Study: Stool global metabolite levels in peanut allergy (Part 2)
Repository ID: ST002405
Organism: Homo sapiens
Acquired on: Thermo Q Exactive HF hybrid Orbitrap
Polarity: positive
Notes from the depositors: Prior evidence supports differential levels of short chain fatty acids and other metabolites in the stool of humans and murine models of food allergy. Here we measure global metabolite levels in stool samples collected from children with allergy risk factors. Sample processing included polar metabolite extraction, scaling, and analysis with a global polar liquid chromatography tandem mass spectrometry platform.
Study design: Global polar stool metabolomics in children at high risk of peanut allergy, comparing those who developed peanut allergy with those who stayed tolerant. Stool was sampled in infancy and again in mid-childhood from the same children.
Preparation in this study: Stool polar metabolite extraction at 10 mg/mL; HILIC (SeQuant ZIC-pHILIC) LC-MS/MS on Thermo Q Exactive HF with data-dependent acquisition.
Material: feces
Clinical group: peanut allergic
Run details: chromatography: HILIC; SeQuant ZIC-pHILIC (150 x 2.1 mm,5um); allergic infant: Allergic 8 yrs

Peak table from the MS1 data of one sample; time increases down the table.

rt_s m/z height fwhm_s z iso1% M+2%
471 141.0052 9.9e5 17 - - -
472 150.0778 9.5e5 6 - - -
472 186.0878 8.5e5 7 - - -
474 141.0824 1.0e6 20 - - -
475 130.0864 3.5e8 17 1 6 -
475 204.0867 2.0e8 14 1 5 -
475 226.0686 1.5e7 11 1 4 -
475 173.0923 1.1e7 14 1 4 -
475 162.0762 6.5e6 22 - - -
477 335.1809 3.4e7 12 1 5 1
477 84.0814 7.5e6 14 1 4 4
477 336.1826 1.8e6 11 1 14 -
477 221.1121 7.7e5 11 - - -
478 132.0749 1.9e6 11 1 7 13
478 188.0918 8.1e5 17 - - -
480 212.0954 2.9e6 23 - - -
480 130.0601 1.3e6 14 1 6 -
480 92.1108 9.4e5 14 - - -
481 187.1080 1.4e6 10 - - -
481 154.0500 1.1e6 18 - - -
481 280.1376 8.2e5 16 - - -
482 86.0971 5.2e7 17 1 4 -
482 69.0706 7.9e5 14 - - -
484 139.1192 1.5e7 14 - - -
484 132.1298 2.5e6 8 1 7 -
485 132.0740 1.6e6 11 1 10 -
485 187.1081 1.0e6 10 - - -
488 118.0633 2.5e6 6 - - -
489 132.1292 1.5e6 12 - - -
491 118.1097 3.2e6 10 1 7 -
491 257.1118 9.2e5 28 1 7 -
493 139.0504 1.5e7 14 1 3 -
493 161.0923 1.2e7 18 1 3 -
493 182.0816 1.6e6 16 1 10 -
494 118.0866 6.2e8 17 1 6 -
494 150.0585 2.1e8 18 - - -
494 72.0816 4.5e6 16 1 3 -
494 119.0839 1.4e6 14 - - -
494 206.1006 1.3e6 14 - - -
494 222.0962 8.4e5 7 - - -
495 88.0763 2.9e7 17 1 2 -
497 133.0320 1.4e7 16 1 2 2
497 150.0248 9.1e5 13 - - -
498 156.0723 1.3e7 16 - - -
498 151.0618 9.4e6 16 - - -
498 152.0543 7.6e6 15 - - -
498 118.0637 2.5e6 9 1 6 -
499 205.0972 3.3e7 18 - - -
499 104.0534 3.2e6 15 - - -
499 118.1105 1.8e6 5 - - -
501 188.0710 3.7e6 17 1 7 -
502 144.0772 1.2e6 13 - - -
504 170.0815 5.4e6 15 - - -
504 371.1465 1.1e6 15 1 18 -
504 116.0712 7.9e5 15 - - -
505 157.0609 4.3e7 14 1 4 -
509 182.0926 1.8e7 14 1 4 -
509 230.1137 8.2e6 19 - - -
509 203.1397 3.0e6 15 1 7 -
509 173.0426 1.0e6 14 - - -
509 245.0836 7.8e5 19 1 13 13
510 138.0551 1.9e7 19 1 3 -
510 129.1027 1.0e6 17 - - -
510 213.1240 7.9e5 15 1 10 -
511 212.0953 1.2e7 14 1 2 1
511 465.1708 1.3e6 12 1 18 -
513 244.0796 3.3e7 30 1 2 -
513 154.0501 6.1e6 11 1 4 -
513 218.1027 5.4e6 14 1 4 -
513 465.1678 1.7e6 19 1 14 -
513 191.1031 9.2e5 18 - - -
513 162.0766 8.2e5 19 - - -
514 222.0974 1.3e8 21 1 9 -
514 204.0869 1.1e8 28 1 8 -
514 186.0763 1.8e7 29 1 4 -
514 235.1807 8.0e6 40 - - -
514 144.0658 3.1e6 17 - - -
514 198.0765 2.9e6 16 - - -
514 126.0554 1.5e6 38 - - -
514 190.1077 1.3e6 26 - - -
514 187.1081 1.2e6 20 - - -
514 194.0486 1.1e6 17 1 6 -
514 162.0764 8.5e5 17 - - -
514 217.1188 8.3e5 19 1 11 -
517 327.1676 7.7e5 32 1 16 -
518 141.0660 1.7e7 6 1 2 -
520 153.0410 4.8e6 16 1 3 -
521 212.0950 1.2e7 26 - - -
521 216.0982 6.1e6 14 1 3 -
521 148.0971 3.2e6 28 - - -
521 204.1342 1.9e6 14 - - -
521 216.0807 1.6e6 16 1 6 -
523 184.0608 2.1e6 15 1 5 -
524 162.1126 1.3e7 16 1 3 -
524 174.0766 1.5e6 12 1 5 -
524 122.0717 8.5e5 11 - - -
525 127.0505 1.1e8 15 1 5 -
527 81.0455 1.4e6 12 - - -
528 114.0918 8.7e5 42 - - -
528 112.0762 8.0e5 12 - - -
